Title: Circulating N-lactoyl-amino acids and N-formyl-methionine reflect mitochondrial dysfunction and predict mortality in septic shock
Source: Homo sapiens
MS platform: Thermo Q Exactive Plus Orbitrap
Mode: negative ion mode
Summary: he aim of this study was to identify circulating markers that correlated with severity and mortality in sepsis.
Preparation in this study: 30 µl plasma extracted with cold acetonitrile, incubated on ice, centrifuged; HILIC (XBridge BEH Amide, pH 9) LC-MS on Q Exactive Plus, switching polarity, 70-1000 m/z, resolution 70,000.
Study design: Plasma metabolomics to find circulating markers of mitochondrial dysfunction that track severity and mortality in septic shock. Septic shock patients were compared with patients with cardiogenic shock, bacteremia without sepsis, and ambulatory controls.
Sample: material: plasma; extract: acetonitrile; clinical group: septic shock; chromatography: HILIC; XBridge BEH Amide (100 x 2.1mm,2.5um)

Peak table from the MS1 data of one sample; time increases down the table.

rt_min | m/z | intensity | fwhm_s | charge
4.46 | 406.045 | 4.5e5 | 8 | -
4.46 | 373.162 | 4.2e5 | 7 | -
4.46 | 172.062 | 4.1e5 | 9 | -
4.46 | 257.140 | 3.3e5 | 8 | -
4.46 | 186.069 | 3.1e5 | 7 | -
4.46 | 249.113 | 2.2e5 | 5 | -
4.46 | 198.077 | 1.9e5 | 7 | -
4.46 | 212.023 | 1.7e5 | 5 | -
4.46 | 212.091 | 1.6e5 | 6 | -
4.46 | 366.104 | 1.2e5 | 6 | -
4.46 | 890.911 | 1.1e5 | 5 | -
4.46 | 468.188 | 9.9e4 | 8 | -
4.46 | 371.098 | 9.5e4 | 7 | -
4.46 | 315.120 | 9.0e4 | 7 | -
4.46 | 348.130 | 8.2e4 | 7 | -
4.46 | 343.103 | 7.6e4 | 5 | -
4.46 | 118.991 | 6.5e4 | 7 | -
4.48 | 368.121 | 1.1e6 | 5 | -
4.48 | 957.891 | 5.7e5 | 9 | 1
4.48 | 219.078 | 3.3e5 | 8 | -
4.48 | 407.167 | 3.0e5 | 8 | -
4.48 | 130.093 | 2.2e5 | 7 | -
4.48 | 338.146 | 2.1e5 | 7 | -
4.48 | 315.073 | 2.1e5 | 7 | -
4.48 | 179.021 | 2.0e5 | 4 | -
4.48 | 196.048 | 1.7e5 | 6 | -
4.48 | 536.135 | 1.4e5 | 9 | -
4.48 | 360.094 | 1.2e5 | 7 | -
4.48 | 326.088 | 8.8e4 | 6 | -
4.48 | 127.015 | 7.2e4 | 33 | -
4.48 | 199.170 | 6.6e4 | 32 | -
4.50 | 936.916 | 1.1e6 | 6 | 1
4.50 | 152.996 | 9.5e5 | 5 | -
4.50 | 98.025 | 9.4e5 | 7 | -
4.50 | 929.851 | 4.0e5 | 5 | -
4.50 | 211.098 | 3.3e5 | 8 | -
4.50 | 797.829 | 2.8e5 | 12 | -
4.50 | 347.146 | 2.2e5 | 6 | -
4.50 | 237.077 | 1.9e5 | 8 | -
4.50 | 175.061 | 1.5e5 | 6 | -
